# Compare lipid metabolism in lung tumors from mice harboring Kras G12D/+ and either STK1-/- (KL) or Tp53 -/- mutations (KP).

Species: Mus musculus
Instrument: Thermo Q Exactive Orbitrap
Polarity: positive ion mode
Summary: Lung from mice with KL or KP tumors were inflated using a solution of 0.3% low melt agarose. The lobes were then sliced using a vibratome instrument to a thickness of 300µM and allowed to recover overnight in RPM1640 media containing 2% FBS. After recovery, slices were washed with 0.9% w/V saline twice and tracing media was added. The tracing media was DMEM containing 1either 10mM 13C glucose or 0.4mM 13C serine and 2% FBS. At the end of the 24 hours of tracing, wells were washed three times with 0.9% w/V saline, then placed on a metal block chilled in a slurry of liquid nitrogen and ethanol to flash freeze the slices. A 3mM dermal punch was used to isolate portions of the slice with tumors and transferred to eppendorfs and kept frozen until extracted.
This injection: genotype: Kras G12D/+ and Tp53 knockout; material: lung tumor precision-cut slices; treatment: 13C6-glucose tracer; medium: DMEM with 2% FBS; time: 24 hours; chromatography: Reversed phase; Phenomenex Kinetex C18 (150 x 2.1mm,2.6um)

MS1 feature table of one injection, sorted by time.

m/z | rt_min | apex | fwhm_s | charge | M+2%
1444.112 | 12.43 | 1.5e6 | 6 | 1 | -
1502.113 | 12.43 | 1.5e6 | 8 | 1 | -
1491.146 | 12.43 | 1.4e6 | 16 | - | -
778.588 | 12.43 | 1.2e6 | 6 | - | -
1561.180 | 12.43 | 1.2e6 | 5 | 1 | -
1311.851 | 12.43 | 1.0e6 | 6 | 1 | -
1489.179 | 12.43 | 9.4e5 | 6 | - | -
780.591 | 12.44 | 5.1e6 | 9 | 1 | -
801.650 | 12.44 | 5.1e6 | 8 | 1 | 72
1494.087 | 12.44 | 2.6e6 | 7 | - | -
773.614 | 12.44 | 1.8e6 | 6 | - | -
1442.095 | 12.44 | 1.4e6 | 6 | - | -
784.607 | 12.44 | 1.4e6 | 9 | 1 | -
606.508 | 12.44 | 1.2e6 | 4 | - | -
798.640 | 12.45 | 4.2e6 | 8 | - | -
1517.121 | 12.45 | 1.3e6 | 5 | - | -
1517.212 | 12.45 | 1.1e6 | 8 | 1 | 105
776.579 | 12.45 | 1.0e6 | 8 | - | -
1542.120 | 12.45 | 9.5e5 | 3 | - | -
1339.873 | 12.45 | 8.4e5 | 8 | - | -
1512.097 | 12.45 | 8.5e6 | 5 | 1 | 47
1554.144 | 12.45 | 8.3e6 | 5 | 1 | 57
793.622 | 12.45 | 4.9e6 | 8 | 1 | -
1577.210 | 12.45 | 4.2e6 | 6 | 1 | 49
1511.197 | 12.45 | 2.6e6 | 8 | - | -
1488.174 | 12.45 | 1.1e6 | 5 | - | -
1513.198 | 12.45 | 9.9e5 | 10 | - | -
1462.121 | 12.46 | 7.1e6 | 6 | 1 | -
1452.136 | 12.46 | 6.8e6 | 8 | 1 | -
603.535 | 12.46 | 3.7e6 | 8 | 1 | -
756.591 | 12.46 | 2.4e6 | 8 | 1 | -
1514.201 | 12.46 | 1.8e6 | 4 | 1 | 65
1560.171 | 12.46 | 1.5e6 | 7 | - | -
777.583 | 12.46 | 1.0e6 | 5 | - | -
861.619 | 12.46 | 8.9e5 | 6 | - | -
771.699 | 12.46 | 8.1e5 | 6 | - | -
732.620 | 12.47 | 8.8e6 | 6 | - | -
1444.070 | 12.47 | 1.6e6 | 5 | 1 | -
1337.867 | 12.48 | 2.3e6 | 13 | 1 | -
1444.174 | 12.48 | 2.1e6 | 7 | 1 | 101
805.664 | 12.48 | 2.0e6 | 8 | - | -
772.611 | 12.48 | 2.0e6 | 9 | - | -
754.587 | 12.48 | 1.2e6 | 6 | - | -
755.590 | 12.48 | 1.1e6 | 5 | - | -
1491.109 | 12.48 | 1.0e6 | 3 | - | -
512.197 | 12.48 | 9.8e5 | 7 | - | -
1472.097 | 12.48 | 9.7e5 | 8 | - | -
1527.222 | 12.48 | 9.1e5 | 5 | - | -
774.618 | 12.48 | 8.6e5 | 4 | - | -
1469.076 | 12.48 | 8.0e5 | 4 | - | -
1464.129 | 12.49 | 4.3e6 | 6 | 1 | -
550.482 | 12.49 | 2.0e6 | 5 | 1 | -
548.475 | 12.49 | 1.2e6 | 9 | - | -
759.605 | 12.49 | 1.1e6 | 10 | - | -
769.692 | 12.49 | 1.0e6 | 9 | - | -
1454.147 | 12.50 | 4.2e6 | 9 | 1 | -
582.509 | 12.50 | 3.6e6 | 7 | - | -
585.519 | 12.50 | 2.7e6 | 6 | 1 | -
1394.095 | 12.50 | 1.9e6 | 5 | 1 | 71
1421.078 | 12.50 | 1.5e6 | 4 | - | -
1451.198 | 12.50 | 1.3e6 | 7 | - | -
1512.198 | 12.50 | 1.3e6 | 6 | - | -
818.569 | 12.50 | 8.8e5 | 6 | - | -
752.630 | 12.50 | 8.3e5 | 6 | - | -
535.508 | 12.50 | 8.1e5 | 4 | - | -
728.559 | 12.51 | 7.1e6 | 7 | 1 | -
1510.193 | 12.51 | 5.3e6 | 8 | - | -
782.603 | 12.51 | 2.9e6 | 10 | - | -
714.544 | 12.51 | 2.2e6 | 5 | 1 | -
1555.190 | 12.51 | 1.5e6 | 6 | - | -
731.568 | 12.51 | 9.9e5 | 6 | - | -
733.635 | 12.51 | 4.5e6 | 6 | - | -
813.769 | 12.51 | 4.0e6 | 19 | - | -
734.638 | 12.51 | 3.7e6 | 6 | - | -
547.472 | 12.51 | 2.9e6 | 7 | - | -
741.659 | 12.51 | 1.5e6 | 5 | 1 | 90
1495.184 | 12.51 | 7.9e5 | 6 | - | -
537.535 | 12.52 | 5.6e6 | 4 | 1 | -
731.627 | 12.52 | 4.3e6 | 5 | - | -
735.640 | 12.52 | 3.8e6 | 6 | 1 | 88
850.766 | 12.52 | 9.2e5 | 16 | - | -
698.510 | 12.52 | 9.1e5 | 4 | - | -
746.676 | 12.52 | 9.0e5 | 6 | - | -
1558.204 | 12.52 | 8.7e5 | 5 | 1 | -
740.557 | 12.53 | 7.5e6 | 10 | 1 | -
742.573 | 12.53 | 6.7e6 | 7 | 1 | -
732.631 | 12.53 | 4.5e6 | 5 | - | -
678.544 | 12.53 | 4.4e6 | 5 | 1 | -
829.677 | 12.53 | 4.1e6 | 6 | 1 | 20
656.524 | 12.53 | 3.3e6 | 6 | 1 | -
767.686 | 12.53 | 3.3e6 | 12 | 1 | -
729.620 | 12.53 | 3.2e6 | 4 | - | -
764.676 | 12.53 | 2.2e6 | 8 | - | -
583.512 | 12.53 | 1.4e6 | 8 | - | -
788.543 | 12.53 | 1.4e6 | 20 | - | -
1512.137 | 12.53 | 1.2e6 | 7 | - | -
797.579 | 12.54 | 7.0e6 | 5 | 1 | 18
1497.198 | 12.54 | 2.7e6 | 5 | 1 | 109
728.618 | 12.54 | 2.4e6 | 3 | - | -
727.614 | 12.54 | 2.2e6 | 4 | - | -
783.607 | 12.54 | 2.1e6 | 10 | - | -
659.534 | 12.54 | 2.0e6 | 6 | - | -
749.686 | 12.54 | 1.4e6 | 6 | - | -
1554.186 | 12.54 | 1.3e6 | 7 | - | -
826.776 | 12.54 | 8.2e5 | 9 | - | -
730.624 | 12.55 | 3.1e6 | 5 | - | -
778.627 | 12.55 | 2.0e6 | 7 | - | -
771.636 | 12.55 | 1.7e6 | 7 | 1 | -
758.603 | 12.55 | 1.5e6 | 12 | - | -
739.653 | 12.55 | 1.4e6 | 7 | - | -
894.755 | 12.55 | 9.5e5 | 15 | 1 | -
733.557 | 12.56 | 6.0e6 | 12 | - | -
684.203 | 12.56 | 4.6e6 | 5 | 1 | 37
1464.173 | 12.56 | 4.1e6 | 6 | 1 | 59
745.670 | 12.56 | 1.9e6 | 10 | - | -
844.606 | 12.56 | 1.4e6 | 20 | - | -
765.678 | 12.56 | 1.1e6 | 12 | 1 | -
970.718 | 12.56 | 1.0e6 | 5 | - | -
717.562 | 12.56 | 9.0e5 | 9 | - | -
1378.063 | 12.56 | 8.6e5 | 2 | - | -
906.791 | 12.57 | 3.9e6 | 12 | - | -
820.620 | 12.57 | 3.7e6 | 14 | - | -
730.540 | 12.57 | 3.6e6 | 5 | 1 | -
706.556 | 12.57 | 2.4e6 | 4 | - | -
764.559 | 12.57 | 2.1e6 | 12 | 1 | -
1462.159 | 12.57 | 1.9e6 | 6 | 1 | -
1513.142 | 12.57 | 1.4e6 | 7 | - | -
1422.125 | 12.58 | 3.6e6 | 4 | 1 | 44
1470.089 | 12.58 | 3.0e6 | 4 | 1 | -
778.575 | 12.58 | 2.4e6 | 5 | - | -
1482.171 | 12.58 | 2.4e6 | 7 | - | -
1420.111 | 12.58 | 2.3e6 | 4 | 1 | -
1446.086 | 12.58 | 1.8e6 | 7 | 1 | -
552.635 | 12.58 | 1.5e6 | 9 | - | -
1496.102 | 12.58 | 1.5e6 | 4 | 1 | -
1436.104 | 12.58 | 1.4e6 | 6 | 1 | -
1439.118 | 12.58 | 1.3e6 | 5 | - | -
832.696 | 12.58 | 1.2e6 | 4 | - | -
828.642 | 12.58 | 1.1e6 | 4 | - | -
856.814 | 12.58 | 1.1e6 | 16 | - | -
1492.155 | 12.58 | 9.6e5 | 5 | 1 | -
957.810 | 12.58 | 9.4e5 | 11 | - | -
714.583 | 12.58 | 9.4e5 | 5 | - | -
1472.143 | 12.58 | 8.2e5 | 6 | 1 | -
1476.138 | 12.58 | 8.1e5 | 4 | - | -
863.685 | 12.58 | 3.6e6 | 6 | 1 | -
952.823 | 12.58 | 2.4e6 | 21 | - | -
1426.064 | 12.58 | 8.7e5 | 5 | 1 | 104
827.626 | 12.58 | 8.7e5 | 13 | - | -
832.775 | 12.58 | 8.5e5 | 18 | - | -
615.498 | 12.58 | 8.4e5 | 12 | - | -
886.631 | 12.58 | 8.3e5 | 3 | - | -
903.811 | 12.58 | 8.2e5 | 14 | - | -
1404.079 | 12.59 | 7.2e6 | 5 | 1 | 48
757.574 | 12.59 | 1.5e6 | 4 | - | -
845.609 | 12.59 | 9.0e5 | 19 | - | -
561.524 | 12.60 | 4.1e6 | 7 | 1 | -
694.598 | 12.60 | 1.1e6 | 4 | - | -
951.820 | 12.61 | 6.7e6 | 23 | - | -
893.832 | 12.61 | 5.1e6 | 16 | 1 | 28
797.652 | 12.61 | 4.7e6 | 6 | 1 | -
632.524 | 12.61 | 4.2e6 | 6 | 1 | -
575.540 | 12.61 | 4.2e6 | 5 | 1 | -
635.534 | 12.61 | 2.7e6 | 12 | - | -
719.544 | 12.61 | 1.8e6 | 6 | - | -
1446.128 | 12.61 | 1.4e6 | 10 | 1 | -
1496.145 | 12.61 | 1.1e6 | 7 | - | -
554.550 | 12.61 | 8.7e5 | 3 | - | -
551.503 | 12.61 | 8.1e5 | 25 | - | -
540.503 | 12.62 | 7.0e6 | 5 | 1 | -
660.541 | 12.62 | 5.0e6 | 5 | 1 | -
1454.096 | 12.62 | 3.8e6 | 5 | 1 | 67
757.638 | 12.62 | 3.1e6 | 6 | 1 | -
748.640 | 12.62 | 1.1e6 | 6 | - | -
809.742 | 12.63 | 1.9e6 | 10 | - | -
819.639 | 12.63 | 1.2e6 | 7 | - | -
1490.189 | 12.63 | 9.0e5 | 5 | 1 | -
942.702 | 12.63 | 8.6e5 | 8 | - | -
709.550 | 12.64 | 7.3e6 | 5 | 1 | 11
974.817 | 12.64 | 1.9e6 | 22 | - | -
948.792 | 12.64 | 1.9e6 | 19 | - | -
924.803 | 12.64 | 1.8e6 | 20 | - | -
1448.140 | 12.64 | 1.8e6 | 5 | 1 | 57
870.622 | 12.64 | 1.5e6 | 40 | 1 | -
855.811 | 12.64 | 1.4e6 | 23 | - | -
780.590 | 12.64 | 9.1e5 | 4 | - | -
690.579 | 12.64 | 8.9e5 | 4 | - | -
950.817 | 12.65 | 8.2e6 | 23 | - | -
707.569 | 12.65 | 7.9e6 | 6 | 1 | 13
608.525 | 12.65 | 6.4e6 | 6 | 1 | -
756.634 | 12.65 | 5.8e6 | 7 | - | -
573.487 | 12.65 | 3.7e6 | 6 | 1 | -
862.631 | 12.65 | 3.6e6 | 16 | 1 | 35
848.615 | 12.65 | 2.6e6 | 5 | 1 | -
764.660 | 12.65 | 1.7e6 | 4 | - | -
1472.100 | 12.65 | 1.5e6 | 8 | 1 | 70
744.645 | 12.65 | 1.3e6 | 5 | 1 | -
607.391 | 12.65 | 1.2e6 | 5 | - | -
722.501 | 12.65 | 1.1e6 | 4 | - | -
754.633 | 12.65 | 9.2e5 | 6 | - | -
611.534 | 12.65 | 5.0e6 | 7 | 1 | -
1478.095 | 12.65 | 2.3e6 | 6 | 1 | 87
576.497 | 12.65 | 2.2e6 | 7 | - | -
563.540 | 12.65 | 1.7e6 | 7 | 1 | -
858.754 | 12.65 | 8.1e5 | 19 | - | -
591.498 | 12.65 | 8.1e5 | 9 | - | -
779.567 | 12.66 | 6.9e6 | 4 | 1 | -
1342.927 | 12.66 | 4.3e6 | 4 | 1 | 51
798.540 | 12.66 | 2.8e6 | 5 | 1 | -
685.435 | 12.66 | 1.7e6 | 4 | 1 | -
835.669 | 12.66 | 1.3e6 | 7 | - | -
925.805 | 12.66 | 1.3e6 | 26 | - | -
1547.125 | 12.66 | 1.2e6 | 5 | - | -
821.646 | 12.66 | 1.1e6 | 5 | - | -
1325.867 | 12.66 | 8.3e5 | 4 | - | -
865.641 | 12.67 | 2.3e6 | 12 | 1 | 53
1583.217 | 12.67 | 1.4e6 | 10 | 1 | -
856.775 | 12.67 | 1.1e6 | 25 | - | -
1108.772 | 12.67 | 1.0e6 | 6 | - | -
692.523 | 12.67 | 9.1e5 | 6 | - | -
773.683 | 12.67 | 8.3e5 | 3 | - | -
771.677 | 12.67 | 8.2e5 | 4 | - | -
799.631 | 12.68 | 8.7e6 | 6 | 1 | 20
758.588 | 12.68 | 4.3e6 | 5 | 1 | -
1552.111 | 12.68 | 1.8e6 | 4 | 1 | 54
781.619 | 12.68 | 1.4e6 | 5 | - | -
1228.998 | 12.68 | 8.7e5 | 4 | 1 | -
731.605 | 12.68 | 8.0e5 | 12 | - | -
1509.202 | 12.69 | 2.2e6 | 7 | 1 | 84
1546.120 | 12.69 | 1.5e6 | 4 | - | -
629.550 | 12.69 | 8.7e5 | 6 | - | -
665.514 | 12.70 | 1.9e6 | 6 | 1 | -
975.821 | 12.70 | 1.5e6 | 13 | - | -
1575.211 | 12.70 | 1.4e6 | 4 | 1 | -
636.538 | 12.70 | 1.1e6 | 12 | - | -
647.503 | 12.70 | 9.9e5 | 4 | - | -
524.540 | 12.70 | 9.7e5 | 5 | - | -
1483.179 | 12.71 | 1.5e6 | 20 | 1 | -
1522.236 | 12.71 | 8.2e5 | 3 | - | -
824.616 | 12.72 | 5.0e6 | 6 | - | -
1508.198 | 12.72 | 2.0e6 | 7 | - | -
668.523 | 12.72 | 1.5e6 | 6 | - | -
1578.224 | 12.72 | 1.1e6 | 5 | 1 | -
826.623 | 12.72 | 9.5e5 | 5 | - | -
1524.195 | 12.72 | 7.8e6 | 5 | 1 | 57
720.555 | 12.72 | 7.7e6 | 6 | 1 | -
777.650 | 12.72 | 7.1e6 | 6 | - | -
1528.111 | 12.72 | 2.1e6 | 8 | 1 | -
1538.151 | 12.72 | 2.1e6 | 5 | 1 | -
1541.167 | 12.72 | 1.9e6 | 11 | 1 | -
1496.162 | 12.72 | 1.6e6 | 6 | - | -
787.684 | 12.72 | 1.6e6 | 5 | - | -
784.674 | 12.72 | 1.3e6 | 6 | - | -
1574.210 | 12.72 | 1.2e6 | 5 | - | -
1134.788 | 12.72 | 1.1e6 | 6 | 1 | -
1514.152 | 12.73 | 6.2e6 | 5 | 1 | 64
1556.198 | 12.73 | 2.4e6 | 5 | 1 | 94
791.698 | 12.73 | 1.9e6 | 6 | 1 | 97
788.687 | 12.73 | 1.7e6 | 5 | - | -
783.670 | 12.73 | 1.6e6 | 7 | - | -
1522.117 | 12.73 | 1.2e6 | 13 | 1 | -
1512.213 | 12.73 | 9.0e5 | 8 | 1 | -
1564.164 | 12.73 | 8.0e5 | 10 | - | -
723.564 | 12.74 | 3.7e6 | 5 | 1 | -
825.619 | 12.74 | 2.3e6 | 6 | - | -
789.690 | 12.74 | 1.6e6 | 6 | 1 | -
1532.134 | 12.74 | 1.2e6 | 6 | - | -
1547.166 | 12.74 | 9.0e5 | 4 | - | -
598.540 | 12.74 | 8.9e5 | 15 | - | -
800.616 | 12.75 | 8.3e6 | 7 | 1 | 18
775.644 | 12.75 | 8.0e6 | 5 | 1 | -
774.641 | 12.75 | 6.7e6 | 6 | - | -
784.582 | 12.75 | 6.6e6 | 7 | 1 | -
1504.111 | 12.75 | 6.4e6 | 5 | 1 | 56
774.540 | 12.75 | 6.2e6 | 6 | 1 | -
771.630 | 12.75 | 5.4e6 | 6 | 1 | 107
779.657 | 12.75 | 5.0e6 | 6 | 1 | 49
770.626 | 12.75 | 4.6e6 | 7 | - | -
821.590 | 12.75 | 1.3e6 | 7 | - | -
1486.120 | 12.75 | 1.1e6 | 5 | - | -
801.559 | 12.75 | 9.8e5 | 6 | - | -
803.579 | 12.75 | 9.3e5 | 4 | - | -
781.583 | 12.76 | 6.6e6 | 6 | 1 | 21
1497.164 | 12.76 | 1.6e6 | 4 | 1 | -
663.557 | 12.76 | 1.1e6 | 6 | - | -
583.593 | 12.76 | 1.0e6 | 5 | - | -
816.588 | 12.76 | 9.8e5 | 6 | - | -
1549.190 | 12.76 | 9.3e5 | 7 | - | -
642.517 | 12.76 | 8.5e5 | 6 | - | -
585.599 | 12.77 | 1.0e6 | 4 | - | -
644.524 | 12.78 | 2.2e6 | 5 | - | -
1531.128 | 12.78 | 1.8e6 | 7 | - | -
800.555 | 12.78 | 1.6e6 | 6 | - | -
530.495 | 12.78 | 1.5e6 | 5 | - | -
802.574 | 12.78 | 1.4e6 | 7 | - | -
541.482 | 12.78 | 1.2e6 | 3 | - | -
543.539 | 12.78 | 1.2e6 | 4 | - | -
814.558 | 12.78 | 1.1e6 | 3 | - | -
716.595 | 12.78 | 1.1e6 | 7 | - | -
547.552 | 12.78 | 1.0e6 | 6 | - | -
1493.165 | 12.78 | 9.5e5 | 4 | 1 | -
1520.105 | 12.78 | 7.9e5 | 8 | - | -
536.516 | 12.79 | 3.7e6 | 5 | 1 | -
534.509 | 12.79 | 3.0e6 | 5 | 1 | -
548.555 | 12.79 | 2.3e6 | 5 | 1 | -
1481.115 | 12.79 | 1.9e6 | 11 | 1 | 66
641.514 | 12.79 | 1.8e6 | 6 | - | -
540.528 | 12.79 | 1.8e6 | 5 | - | -
531.499 | 12.79 | 1.3e6 | 5 | - | -
563.465 | 12.79 | 1.2e6 | 4 | - | -
690.543 | 12.79 | 1.1e6 | 13 | - | -
1535.220 | 12.79 | 1.1e6 | 7 | - | -
561.519 | 12.79 | 5.8e6 | 5 | 1 | -
843.648 | 12.79 | 4.7e6 | 13 | 1 | 30
820.586 | 12.79 | 2.3e6 | 6 | - | -
550.563 | 12.79 | 1.6e6 | 5 | - | -
626.513 | 12.79 | 9.9e5 | 5 | - | -
571.552 | 12.79 | 9.8e5 | 5 | - | -
580.593 | 12.79 | 9.6e5 | 4 | - | -
569.546 | 12.79 | 8.0e5 | 5 | - | -
882.754 | 12.80 | 4.1e6 | 17 | 1 | -
538.522 | 12.80 | 3.2e6 | 5 | 1 | -
546.549 | 12.80 | 2.3e6 | 5 | - | -
532.502 | 12.80 | 2.2e6 | 5 | 1 | -
1507.126 | 12.80 | 2.1e6 | 7 | 1 | 49
544.542 | 12.80 | 2.1e6 | 5 | 1 | -
542.536 | 12.80 | 2.1e6 | 5 | - | -
910.822 | 12.80 | 1.0e6 | 14 | 1 | -
552.569 | 12.80 | 8.9e5 | 5 | - | -
1553.220 | 12.81 | 2.5e6 | 7 | 1 | 60
780.590 | 12.81 | 2.4e6 | 4 | - | -
1550.210 | 12.81 | 2.2e6 | 7 | - | -
825.647 | 12.81 | 1.8e6 | 6 | - | -
1552.214 | 12.81 | 1.6e6 | 10 | - | -
1540.164 | 12.81 | 1.6e6 | 10 | - | -
541.532 | 12.81 | 1.0e6 | 5 | - | -
1507.187 | 12.81 | 1.0e6 | 6 | - | -
623.503 | 12.81 | 9.6e5 | 5 | - | -
1498.120 | 12.82 | 2.5e6 | 5 | 1 | -
520.472 | 12.82 | 1.5e6 | 5 | - | -
807.635 | 12.82 | 1.3e6 | 6 | 1 | -
1562.230 | 12.82 | 8.7e5 | 14 | - | -
637.550 | 12.83 | 7.8e6 | 6 | 1 | 11
797.645 | 12.83 | 1.7e6 | 7 | - | -
620.524 | 12.83 | 1.7e6 | 7 | 1 | -
613.555 | 12.83 | 1.1e6 | 5 | - | -
1524.133 | 12.83 | 9.9e5 | 7 | 1 | -
1587.240 | 12.83 | 8.5e5 | 3 | - | -
697.365 | 12.84 | 6.5e6 | 5 | 1 | -
605.550 | 12.84 | 4.7e6 | 7 | 1 | -
795.639 | 12.84 | 3.5e6 | 8 | - | -
775.630 | 12.84 | 3.3e6 | 7 | 1 | -
803.666 | 12.84 | 3.2e6 | 7 | 1 | 86
617.514 | 12.84 | 2.9e6 | 6 | 1 | -
1551.213 | 12.84 | 2.5e6 | 7 | - | -
1543.183 | 12.84 | 1.9e6 | 7 | 1 | 64
602.513 | 12.84 | 1.4e6 | 6 | - | -
1585.232 | 12.84 | 1.4e6 | 12 | - | -
807.680 | 12.84 | 1.3e6 | 7 | - | -
1492.130 | 12.85 | 2.9e6 | 5 | 1 | 70
1500.133 | 12.85 | 2.8e6 | 5 | 1 | 52
801.659 | 12.85 | 2.8e6 | 7 | 1 | -
1534.177 | 12.85 | 2.7e6 | 4 | 1 | 61
1573.261 | 12.85 | 1.3e6 | 8 | 1 | -
756.602 | 12.85 | 8.2e5 | 4 | 1 | -
1579.236 | 12.86 | 4.3e6 | 5 | 1 | 58
574.555 | 12.86 | 3.1e6 | 7 | 1 | 22
798.650 | 12.86 | 1.7e6 | 6 | - | -
1522.179 | 12.86 | 1.2e6 | 5 | 1 | -
759.611 | 12.86 | 1.0e6 | 10 | - | -
760.617 | 12.86 | 8.0e5 | 5 | - | -
1576.226 | 12.86 | 4.7e6 | 5 | 1 | 54
734.605 | 12.86 | 4.5e6 | 7 | 1 | -
800.656 | 12.86 | 2.2e6 | 7 | - | -
799.653 | 12.86 | 1.9e6 | 7 | - | -
1600.281 | 12.87 | 5.7e6 | 6 | - | -
1602.288 | 12.87 | 3.7e6 | 5 | 1 | 36
1558.234 | 12.87 | 3.1e6 | 5 | - | -
813.608 | 12.87 | 3.0e6 | 5 | 1 | -
592.566 | 12.87 | 2.9e6 | 5 | 1 | -
764.671 | 12.87 | 1.6e6 | 5 | - | -
1565.233 | 12.87 | 1.2e6 | 8 | - | -
1576.274 | 12.87 | 8.8e5 | 7 | - | -
733.584 | 12.87 | 8.1e5 | 4 | - | -
808.667 | 12.88 | 2.2e6 | 6 | 1 | -
758.607 | 12.88 | 2.0e6 | 9 | - | -
708.557 | 12.88 | 1.5e6 | 9 | - | -
1542.145 | 12.88 | 1.0e6 | 5 | 1 | -
1649.295 | 12.88 | 8.5e5 | 5 | 1 | -
818.566 | 12.89 | 1.3e6 | 6 | 1 | -
1587.201 | 12.89 | 9.4e5 | 4 | - | -
1599.278 | 12.90 | 5.0e6 | 5 | - | -
1557.231 | 12.90 | 3.6e6 | 6 | - | -
1559.238 | 12.90 | 1.8e6 | 5 | - | -
1566.237 | 12.90 | 1.2e6 | 7 | 1 | 42
1577.278 | 12.90 | 8.2e5 | 4 | - | -
1622.331 | 12.91 | 4.3e6 | 5 | 1 | 61
716.559 | 12.91 | 4.0e6 | 7 | 1 | -
1601.285 | 12.91 | 3.0e6 | 5 | - | -
1608.248 | 12.91 | 1.6e6 | 4 | 1 | 54
